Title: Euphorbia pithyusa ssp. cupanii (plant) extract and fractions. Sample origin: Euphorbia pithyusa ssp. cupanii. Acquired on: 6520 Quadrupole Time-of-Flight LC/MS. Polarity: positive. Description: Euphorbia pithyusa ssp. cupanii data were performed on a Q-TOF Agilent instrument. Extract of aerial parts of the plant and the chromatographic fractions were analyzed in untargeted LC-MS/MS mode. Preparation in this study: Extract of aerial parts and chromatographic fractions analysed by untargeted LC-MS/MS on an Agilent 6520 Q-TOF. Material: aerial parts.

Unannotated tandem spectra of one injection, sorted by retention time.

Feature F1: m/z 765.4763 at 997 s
79.0281 54
162.1170 77
183.1204 100
237.1315 65
301.1599 68
302.2092 90
317.2343 56
333.2252 90
333.2381 54
407.2667 97
447.2625 53
519.2825 74
559.3154 74
573.3730 57
587.3548 71
597.3253 80
607.3706 56
608.3806 51

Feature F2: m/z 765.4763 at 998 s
79.0675 75
83.0226 56
89.0730 36
139.0524 55
189.1483 37
205.1015 39
221.1723 39
281.1978 64
350.1912 42
378.2193 42
429.2519 41
435.2581 43
447.2646 48
447.2900 35
461.2869 40
519.3588 51
573.3736 100
673.4201 60

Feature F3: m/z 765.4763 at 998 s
139.0528 54
211.0774 43
223.1496 43
279.1740 40
281.1546 57
305.2226 52
319.1733 44
335.1685 51
409.2473 44
447.2636 73
461.2745 57
477.3066 36
563.3782 44
573.3242 100
573.3372 98
585.3413 43
613.3248 55
697.4602 48

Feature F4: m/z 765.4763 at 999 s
105.8927 42
155.1147 23
162.1120 26
303.0705 20
331.1973 19
367.2194 18
375.2248 26
377.1929 18
379.2223 22
421.2286 22
435.2563 16
445.2705 18
446.2657 17
447.2437 100
447.2600 27
557.3519 17
571.3330 24
574.3431 22

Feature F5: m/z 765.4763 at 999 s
79.0281 28
147.0968 27
167.0860 27
201.1730 27
235.1499 47
235.1630 24
303.1832 23
322.2002 46
331.2123 54
389.2566 23
405.2990 33
447.2614 56
447.2748 36
461.2770 100
573.3693 35
585.3717 23
607.3694 44
607.3902 31

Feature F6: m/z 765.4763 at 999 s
71.0938 92
181.0946 79
195.1097 52
221.1278 51
225.1587 34
333.1626 50
391.1847 35
393.2391 36
447.2438 100
447.2972 45
461.2606 90
501.3243 55
519.2676 63
547.2966 41
557.3124 35
557.3590 38
595.2975 36
607.3504 97

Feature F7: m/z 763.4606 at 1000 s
138.0347 49
195.1109 100
297.1420 42
307.1589 61
317.1394 40
335.1498 32
362.2123 41
433.1832 52
447.2816 27
484.3494 31
527.2721 38
569.3510 28
571.3278 31
611.3255 35
611.3505 30
612.3632 25
619.3487 31
693.3912 34

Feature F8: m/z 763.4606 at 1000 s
93.0445 80
109.1161 60
268.1489 43
275.1460 37
275.1586 23
321.1899 38
325.1848 39
393.2604 23
443.2300 76
447.2635 85
447.2755 50
448.2663 100
461.2791 40
517.1530 26
517.3023 35
559.3191 35
573.3915 28
683.3748 22

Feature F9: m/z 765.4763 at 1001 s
137.1073 47
317.2180 55
322.1466 48
335.1586 59
371.1956 49
389.2035 43
405.2322 45
412.2310 38
447.2441 100
459.2809 65
461.2619 66
463.2397 46
486.2660 81
573.3025 57
573.3466 61
573.3619 48
573.3749 38
607.3495 61

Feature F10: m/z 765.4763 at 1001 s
79.0239 48
95.0212 31
95.0949 33
139.0483 35
207.1105 25
251.1028 49
263.1373 25
279.1690 37
333.2141 47
445.2602 26
447.2486 36
448.2570 25
461.2625 57
527.3082 27
573.3501 100
607.3480 38
615.3960 23
655.3940 26

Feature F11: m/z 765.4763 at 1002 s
79.0283 54
81.0458 22
93.0815 23
95.0623 21
135.0936 36
152.0618 21
153.0694 31
198.0701 32
207.1168 100
223.1494 41
225.0906 38
248.0968 22
333.2248 22
333.2372 21
389.2508 26
433.2819 29
447.2617 47
473.2850 26

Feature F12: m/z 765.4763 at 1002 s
123.0599 92
127.0517 69
138.0475 74
181.0991 59
249.1293 87
267.1821 82
305.1927 99
316.2211 72
331.2146 58
387.2394 77
391.2671 57
421.2462 57
447.2652 100
457.2493 87
461.2809 64
563.5729 69
573.3687 60
631.3686 95

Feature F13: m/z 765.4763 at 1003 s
163.1245 37
209.1335 57
223.0784 66
262.1422 100
263.1487 52
277.1603 59
322.1623 39
347.2110 65
435.2617 46
447.2688 64
447.2841 37
461.2805 84
501.3121 81
503.2884 80
531.3682 62
571.3548 71
607.3784 46
643.3770 56

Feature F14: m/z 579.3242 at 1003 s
263.3132 18
275.2274 11
281.2087 36
301.1641 100
301.1859 13
301.1991 6
301.2107 10
302.1653 19
381.7542 32
381.7706 14
382.2910 15
382.3152 6
400.7512 5
409.2506 57
409.2867 13
420.6725 27
452.1328 8
506.6082 16

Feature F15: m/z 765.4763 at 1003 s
138.0391 50
186.1165 90
298.1421 40
334.2177 35
335.1546 60
335.1671 37
423.2430 35
435.2410 100
448.2442 34
461.2620 43
501.2596 37
557.3978 51
561.3541 45
563.3552 63
563.3751 31
571.3304 80
573.3469 52
685.3889 41

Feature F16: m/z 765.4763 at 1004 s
138.0430 41
139.0514 51
181.1018 45
239.1459 100
295.1735 81
331.1974 50
347.2108 43
391.2299 49
473.2852 54
474.3271 42
475.2899 83
517.3807 59
569.3339 43
613.3973 78
627.4265 49
631.3838 40
635.4456 48
643.3803 90

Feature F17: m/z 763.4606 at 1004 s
86.0768 51
129.0661 39
155.9937 31
212.0792 70
243.1497 43
299.1339 37
323.1899 27
359.2241 30
434.2709 50
459.2866 31
461.2978 79
477.2348 100
571.3307 54
574.3020 33
574.5501 30
617.3644 46
631.3475 64
676.9526 27

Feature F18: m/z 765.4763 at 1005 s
79.0297 49
147.0980 44
280.1797 85
331.2120 80
373.2650 48
377.1821 58
387.2010 45
387.2385 48
403.2328 50
433.2789 49
435.2581 75
457.2443 77
475.2483 56
557.3366 54
559.3291 56
572.3615 46
573.3273 100
681.4763 41

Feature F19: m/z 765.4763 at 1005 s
57.0409 100
95.0178 72
165.0846 63
179.0526 54
191.1146 65
198.0612 65
205.1293 55
207.1065 77
207.1137 73
263.1375 43
301.2271 44
302.1494 55
333.2159 49
447.2427 77
463.2293 64
517.3547 73
573.3419 61
627.3893 49

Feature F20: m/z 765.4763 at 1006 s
135.0880 58
185.1280 66
226.0875 56
295.1661 45
375.2231 40
387.2214 100
387.2384 58
389.2415 42
431.2104 41
459.2494 43
460.2857 69
461.2537 92
547.2872 48
571.3262 43
573.3077 93
613.3199 44
647.3804 51
697.4230 45

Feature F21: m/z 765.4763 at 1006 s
195.1050 56
209.1242 50
249.1221 48
293.1432 46
293.1582 100
293.1688 56
357.1804 64
387.2205 68
389.2435 91
389.2559 57
405.7999 42
435.2448 73
476.2370 72
507.2668 58
532.3429 78
569.3467 85
644.0569 46
673.3937 44

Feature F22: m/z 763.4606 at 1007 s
69.0836 70
212.0856 68
212.0951 41
240.1178 58
314.0439 67
335.2043 100
345.1888 49
349.1889 97
363.2077 48
459.2971 57
485.3087 60
485.3220 46
501.3435 52
527.3184 47
571.3605 44
581.3636 76
599.3494 45
605.3553 61

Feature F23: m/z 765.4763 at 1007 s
137.1042 93
137.1124 51
139.0462 100
154.1037 55
191.0745 74
247.1386 63
249.1206 72
253.1161 56
261.1571 50
329.1893 76
335.1537 65
347.1909 52
423.2499 77
447.2379 56
457.3058 52
530.2853 62
567.3333 79
573.3456 58

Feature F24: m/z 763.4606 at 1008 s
62.9881 69
107.0203 45
153.0612 100
209.1226 69
323.1558 50
323.1687 36
382.6875 43
391.2549 60
487.2770 49
501.2892 38
515.3127 63
515.3248 48
527.3180 42
571.3380 38
585.3466 88
585.3623 40
611.3594 64
623.3293 49

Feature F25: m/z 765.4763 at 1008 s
139.0513 82
185.1480 68
223.1490 81
229.1667 64
281.1607 58
334.1953 48
335.2448 57
375.2422 63
377.2567 50
389.2153 85
389.2529 96
391.2302 100
421.2502 75
447.2639 57
460.2981 51
487.3032 53
571.3572 80
613.3995 51

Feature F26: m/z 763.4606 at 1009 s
105.0450 41
135.0567 54
138.0449 44
241.0898 44
263.1461 63
275.2222 79
279.1537 75
279.1644 39
349.1857 34
435.2607 60
489.3098 78
489.3243 35
501.3099 100
538.3489 48
561.3293 82
637.3701 36
679.4476 57
683.3860 50

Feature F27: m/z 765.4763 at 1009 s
159.1199 32
209.1332 29
223.1135 33
293.1609 100
295.1717 63
333.2235 30
335.1651 30
343.2097 43
407.2661 50
446.2944 34
447.2625 89
449.2070 31
461.2735 32
462.2593 28
501.3423 33
559.3182 41
569.3724 47
597.3387 30

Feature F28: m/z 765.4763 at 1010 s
131.1017 57
247.1414 75
251.0989 72
261.1518 89
331.1981 59
335.1568 68
363.1910 63
419.2473 100
436.2445 67
447.2427 60
499.2713 81
515.3084 74
558.3511 66
569.3437 88
571.3301 67
575.3648 70
601.3391 60
625.3768 59

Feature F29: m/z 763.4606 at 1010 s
66.0179 34
227.1478 39
229.1765 83
247.1523 66
319.1754 87
363.2075 37
447.2643 100
461.2785 37
463.2819 36
486.3204 37
494.2500 39
507.2876 34
541.3367 63
541.3604 35
569.3709 43
603.3828 52
653.3661 54
655.6192 34

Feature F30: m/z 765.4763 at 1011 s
79.0257 83
83.0944 32
121.0739 40
259.1462 34
319.1579 32
389.2017 59
393.2286 48
406.2728 100
407.3565 36
445.2701 39
447.2514 42
459.2841 61
489.2538 40
499.2745 32
515.3394 33
517.2858 44
573.3496 41
585.3365 40

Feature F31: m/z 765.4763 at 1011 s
152.0480 75
159.0912 82
181.0927 100
181.1035 50
211.0688 95
211.0792 53
253.1158 90
258.1720 91
329.1862 74
335.1641 68
361.1695 66
421.5089 53
435.2431 73
447.2461 58
476.2794 66
573.3489 73
585.3430 62
587.3262 64

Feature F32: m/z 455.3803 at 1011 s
57.0416 81
81.0786 83
93.0788 65
105.0783 68
107.0931 74
119.0951 53
121.1111 100
123.0917 76
123.0993 45
123.1266 91
131.0979 53
157.1127 50
159.1261 43
161.1427 48
187.1592 65
215.1921 50
253.2050 51
295.2165 41

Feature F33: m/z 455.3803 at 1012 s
55.0635 68
93.0778 65
93.0855 38
95.0962 41
105.0798 100
107.0943 86
121.1109 95
131.0939 92
133.1111 98
145.1121 42
159.1265 90
163.1232 42
173.1425 51
185.1421 54
203.1509 54
217.2050 46
229.1678 83
319.2514 39

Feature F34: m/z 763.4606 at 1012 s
212.0938 77
225.0846 65
247.1394 52
293.1443 100
297.1832 46
305.2219 56
323.1504 64
333.2217 41
448.2436 45
486.2975 52
529.3259 99
529.3482 44
539.3326 59
545.3242 47
553.3054 80
553.3216 46
583.3640 76
591.3223 61

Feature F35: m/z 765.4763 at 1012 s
67.0662 47
139.0511 85
166.0796 72
223.1498 48
225.0582 41
263.3074 44
335.2395 62
351.2340 65
384.2302 51
405.2576 100
407.2686 41
447.2623 49
463.2902 84
521.3043 80
555.3214 51
573.3715 41
635.4025 41
667.4106 41

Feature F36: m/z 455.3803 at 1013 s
67.0649 63
81.0881 74
83.0616 48
93.0839 63
95.0629 66
95.0999 83
107.1001 89
109.1142 97
119.1004 47
133.0799 44
133.1175 100
143.1023 84
145.1178 41
187.1680 39
225.1847 40
227.2032 57
235.1903 39
267.1978 62

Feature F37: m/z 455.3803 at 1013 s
57.0440 85
79.0667 27
83.0620 34
91.0668 65
95.0984 100
105.0835 44
107.0996 55
109.1161 26
121.1156 34
131.1015 33
151.1637 25
157.1182 23
161.1482 23
173.1492 29
185.1508 32
187.1628 24
199.1668 51
251.2016 24

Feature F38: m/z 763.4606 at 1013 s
209.1076 100
209.1344 39
239.1452 83
249.1276 54
295.1356 76
337.2944 53
447.2639 66
473.2787 41
501.3155 62
519.3947 65
557.3738 58
585.3370 84
591.3517 51
597.3499 48
597.3752 82
597.3920 44
611.3845 41
629.3996 47

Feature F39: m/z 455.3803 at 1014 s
59.0583 46
69.0783 99
81.0779 45
85.0729 39
93.0792 85
97.1104 34
105.0780 35
107.0942 77
119.0948 100
133.1099 75
133.1192 33
135.1285 67
145.1116 39
169.1119 79
185.1405 39
207.1436 33
227.1869 40
258.2091 30

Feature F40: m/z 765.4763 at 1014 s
79.0250 92
105.0433 57
139.0463 88
155.0435 62
162.1073 89
249.1197 49
303.2021 100
308.1648 72
336.1609 55
387.2185 73
437.2576 49
445.2646 73
461.2582 79
519.2634 51
571.3319 55
573.3445 90
575.3607 60
661.4328 55

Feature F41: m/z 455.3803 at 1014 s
57.0446 60
81.0829 100
93.0827 34
95.0980 47
109.1154 68
119.0990 67
119.1057 43
121.1156 71
133.1161 51
135.1326 55
147.1326 33
158.1253 40
163.1656 34
169.1203 30
172.1411 24
175.1651 65
195.1569 26
221.1535 45

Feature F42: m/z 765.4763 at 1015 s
98.0466 37
133.1180 38
221.1377 55
223.1701 42
305.1926 44
329.1940 42
331.2114 49
387.2411 37
447.2640 100
459.3006 41
491.2905 36
499.3342 43
503.2863 55
517.3028 36
571.3535 63
573.3679 68
667.4105 39
677.3782 45

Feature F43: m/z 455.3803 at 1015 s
55.0619 84
57.0415 96
57.0475 29
67.0627 53
69.0773 27
81.0789 52
93.0796 66
105.0793 96
107.0950 67
117.0795 43
123.1267 41
124.0979 30
135.1244 92
145.1115 100
169.1093 25
171.1238 29
173.1402 27
262.1878 36

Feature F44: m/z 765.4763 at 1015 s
193.0967 37
207.1034 36
211.0646 100
221.1227 63
311.1555 48
333.1726 30
335.2294 29
345.1769 38
345.2017 39
367.2159 59
391.2176 38
445.2642 37
447.2432 76
447.2589 43
461.2537 76
571.3332 45
647.3758 29
699.4487 32

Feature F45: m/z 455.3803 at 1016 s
59.0590 34
91.0663 35
95.0980 48
107.0993 71
109.1138 33
121.1157 67
123.1339 34
133.1160 57
135.0621 33
135.0965 36
135.1301 79
143.1010 32
149.1483 34
161.1499 37
171.1336 34
201.1829 38
243.1969 35
293.2479 100

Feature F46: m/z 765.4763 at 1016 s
161.1085 40
217.1380 44
221.1325 36
227.1510 69
277.1616 40
335.1917 52
336.1786 37
375.2412 61
389.2513 58
391.2737 68
405.2832 46
433.2481 80
447.2586 100
447.2754 41
461.2789 62
475.2969 38
571.3566 61
613.4023 40

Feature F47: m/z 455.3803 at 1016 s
55.0276 41
79.0661 49
81.0822 36
83.0980 41
93.0828 36
95.0991 100
105.0829 93
109.0794 54
121.1165 79
121.1275 36
135.1328 83
143.1020 37
145.1162 75
147.1332 46
169.1208 45
175.1659 36
185.1516 38
281.2516 51

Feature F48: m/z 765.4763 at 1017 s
108.1042 43
109.1159 75
123.0959 47
138.0446 68
181.0624 60
207.1182 73
221.1347 38
295.1781 49
348.2207 96
349.1861 78
351.1629 53
352.2097 55
389.2132 46
405.2481 47
461.2812 100
489.2981 45
505.3058 45
573.3511 39

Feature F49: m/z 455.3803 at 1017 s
57.0436 100
59.0597 40
69.0809 69
83.0983 90
95.0980 92
105.0832 98
107.0988 78
117.0850 56
121.1136 46
123.1303 84
169.1190 46
174.0872 53
183.1309 75
183.1423 44
189.1835 37
239.1996 43
283.2626 58
311.2570 42

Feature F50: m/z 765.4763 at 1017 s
204.1706 39
211.0804 44
245.0534 38
245.1373 34
382.2367 31
391.2428 38
405.2546 71
421.2419 31
487.2882 91
487.3024 100
501.2731 33
519.2756 44
559.3215 48
563.3821 54
573.3682 42
587.3782 57
646.9927 31
697.4538 36

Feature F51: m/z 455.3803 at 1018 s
55.0645 47
59.0603 59
67.0651 52
85.1126 66
93.0826 100
93.0894 38
95.0640 42
121.1172 58
129.0835 40
131.1015 55
135.1319 86
144.1063 86
145.1152 80
175.1650 56
179.1212 52
189.1460 40
227.2003 34
229.2146 42

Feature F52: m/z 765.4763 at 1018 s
79.0683 79
147.0942 100
193.1023 100
207.1175 87
223.1532 68
292.1801 47
331.2106 45
377.1824 54
377.2203 41
391.2342 55
404.2814 62
449.2777 49
489.3101 38
533.3734 37
585.3832 58
585.4033 35
643.3738 35
697.4719 39

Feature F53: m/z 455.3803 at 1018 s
57.0425 33
67.0626 26
93.0789 44
95.0569 54
95.0952 70
97.1104 23
111.0919 42
121.0747 41
121.1095 100
121.1243 29
147.1282 29
159.1300 43
173.1080 23
181.1109 38
191.1893 56
259.1786 32
266.2129 25
394.3321 25

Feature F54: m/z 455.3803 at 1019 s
55.0649 100
57.0437 33
69.0806 34
93.0826 49
95.1003 77
107.1012 63
119.1007 44
121.1158 79
131.1014 46
133.1183 41
135.1326 62
149.1495 83
149.1609 43
173.1126 50
187.1659 32
188.1685 66
203.1952 40
213.1835 33

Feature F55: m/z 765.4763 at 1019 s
83.0611 100
221.1351 80
251.1469 31
303.2117 52
303.2226 31
347.1689 31
363.2022 24
377.2710 31
411.2632 22
421.2821 28
443.2766 32
447.2586 51
449.2832 27
459.2937 51
467.2787 27
505.3395 40
573.4127 22
619.4143 22

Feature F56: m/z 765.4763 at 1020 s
79.0239 78
107.0578 57
138.0381 34
139.0474 100
148.0966 55
221.1246 77
221.1316 52
249.1180 39
311.1796 45
351.1496 65
392.2192 53
417.2682 45
431.2521 46
461.2571 66
489.2489 48
501.2906 45
517.2809 37
613.3400 48

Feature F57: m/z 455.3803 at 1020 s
66.8946 41
81.0799 35
93.0793 53
95.0950 92
107.0941 100
109.1100 57
121.1106 81
125.1053 25
130.0897 26
133.1114 40
139.1205 28
145.1096 27
147.1261 25
151.1591 27
159.1274 23
162.1521 23
173.1062 36
189.1735 44

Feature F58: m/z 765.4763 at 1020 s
105.0824 96
138.0467 67
139.0873 56
153.0678 46
263.1491 89
279.1787 47
323.1698 44
349.1833 54
375.1898 45
391.2745 55
475.2902 42
475.3053 53
487.2873 86
533.3115 51
571.3553 100
613.4061 46
629.4012 54
697.5558 46

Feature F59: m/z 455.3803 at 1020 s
55.0651 71
69.0811 39
81.0827 67
93.0832 31
95.0992 73
107.0984 23
121.1162 100
147.1331 52
156.1107 29
157.1170 20
159.1348 29
171.1333 20
185.1527 40
189.1825 18
191.1934 23
196.1423 18
199.1672 19
227.1665 17

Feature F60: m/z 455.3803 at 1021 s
67.0636 18
81.0826 20
85.0773 21
95.0989 100
95.1064 34
107.0998 35
109.0441 18
109.1154 61
119.0996 42
121.1160 26
133.1182 33
149.1474 27
159.1349 24
163.1658 27
187.1649 25
189.1113 27
191.1973 33
199.1694 48

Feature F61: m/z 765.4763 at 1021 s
139.0530 73
181.1023 85
293.1603 57
311.1710 50
335.1683 100
395.2561 48
403.1974 65
429.2183 60
435.2614 54
475.2929 79
515.3470 49
517.3071 85
517.3641 54
547.3110 64
569.3780 68
585.3688 78
613.4080 48
643.3821 54

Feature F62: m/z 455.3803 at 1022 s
81.0831 46
83.0989 26
91.0673 35
93.0825 19
95.0984 100
95.1077 29
107.0980 31
109.1157 34
117.0863 24
121.1157 43
133.1176 22
135.1323 37
145.1180 63
147.1330 19
163.1635 28
175.1676 36
187.1663 19
203.1985 29

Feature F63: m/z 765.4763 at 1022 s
79.0288 56
137.1122 67
162.1231 65
167.0864 93
207.1199 59
211.0780 88
221.1347 100
247.1531 98
253.1266 55
407.2223 65
487.3048 90
491.2957 49
533.3019 63
535.3203 95
547.3166 56
576.3809 51
585.3725 57
597.4020 67

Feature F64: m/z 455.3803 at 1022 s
69.0809 53
81.0825 76
107.0995 67
109.0788 60
109.1163 72
119.1004 66
121.1170 64
131.1022 52
133.1167 52
135.0976 62
135.1325 42
159.1288 47
160.1358 39
161.1487 66
173.1506 44
187.1658 100
215.1599 45
283.2662 31

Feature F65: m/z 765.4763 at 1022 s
67.0662 81
181.0998 55
223.0757 54
324.2159 49
349.1892 84
351.1705 51
388.2429 53
389.2632 68
445.2816 59
459.3005 50
487.2991 84
491.2817 58
503.2921 87
547.3203 56
560.3919 100
560.4116 54
561.3312 54
643.3806 50

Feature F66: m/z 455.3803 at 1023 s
67.0654 54
69.0816 41
79.0671 54
93.0829 67
95.0976 90
99.0570 40
109.1144 30
119.1000 81
121.1163 100
121.1263 34
135.1360 53
149.1499 67
159.1354 33
161.1524 30
163.1621 29
187.1661 29
191.1965 53
236.1791 40

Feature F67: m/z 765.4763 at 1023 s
79.0267 57
115.9582 34
181.1046 37
195.1207 35
209.1365 68
221.1398 72
225.0943 34
263.1492 68
331.2084 42
339.1694 70
417.2407 31
421.2356 42
434.2892 42
499.3276 100
513.3083 90
531.3181 35
571.3604 88
677.4229 52

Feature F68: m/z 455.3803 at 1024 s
67.0620 33
81.0794 57
95.0942 77
107.0951 47
109.1120 29
119.0956 100
121.1107 82
133.1111 36
135.1269 48
135.1352 27
137.1063 38
145.1097 32
149.1415 23
163.1579 24
197.1428 26
201.1763 25
227.1519 27
293.2370 25

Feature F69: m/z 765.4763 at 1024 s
79.0265 50
162.1117 70
178.1079 50
231.1438 47
305.1470 100
335.1576 71
363.1905 44
375.2227 51
413.2380 50
445.2652 79
461.2605 46
468.3620 48
487.2762 89
533.2802 70
555.3467 48
571.3309 60
611.6609 52
613.3864 46

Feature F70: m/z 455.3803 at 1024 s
55.0621 33
57.0410 19
57.0807 18
69.0780 17
93.0792 20
95.0952 100
107.0955 21
109.0741 32
119.0949 58
121.1111 92
133.1123 20
163.1602 27
171.1274 21
175.1566 17
195.1298 20
201.1353 18
203.1515 20
335.2847 23

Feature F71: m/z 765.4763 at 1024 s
281.1480 52
317.2151 44
323.1532 48
335.1928 47
459.2801 68
461.2623 46
469.2629 44
487.2764 43
489.2882 65
497.1984 100
501.2898 82
507.3011 57
513.3237 41
527.2742 57
559.3017 50
587.3232 43
587.3661 41
631.3132 41

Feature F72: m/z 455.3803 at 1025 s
55.0636 29
57.0434 28
81.0819 35
91.0673 27
93.0828 85
93.0911 20
95.0990 100
105.0844 35
107.0989 60
119.0998 91
121.1175 35
133.1171 30
145.1157 23
147.1333 45
187.1650 28
189.1825 28
203.1635 30
251.2025 66

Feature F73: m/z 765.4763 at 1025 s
55.0646 100
119.0627 41
171.1158 44
239.1129 73
289.1633 43
379.1996 64
487.3026 52
499.3318 43
555.3544 71
555.3694 48
559.3181 70
571.3504 67
571.3732 46
571.3895 46
605.3642 44
613.4031 57
677.3817 50
697.4512 47

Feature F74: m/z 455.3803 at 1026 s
57.0449 32
57.0803 33
95.0985 100
107.1000 44
109.1133 35
117.0835 20
121.1163 52
123.1323 40
133.1161 34
159.1342 45
159.1429 23
160.1373 28
197.1499 50
197.1627 25
199.1662 24
253.2179 41
263.1627 23
273.2447 26
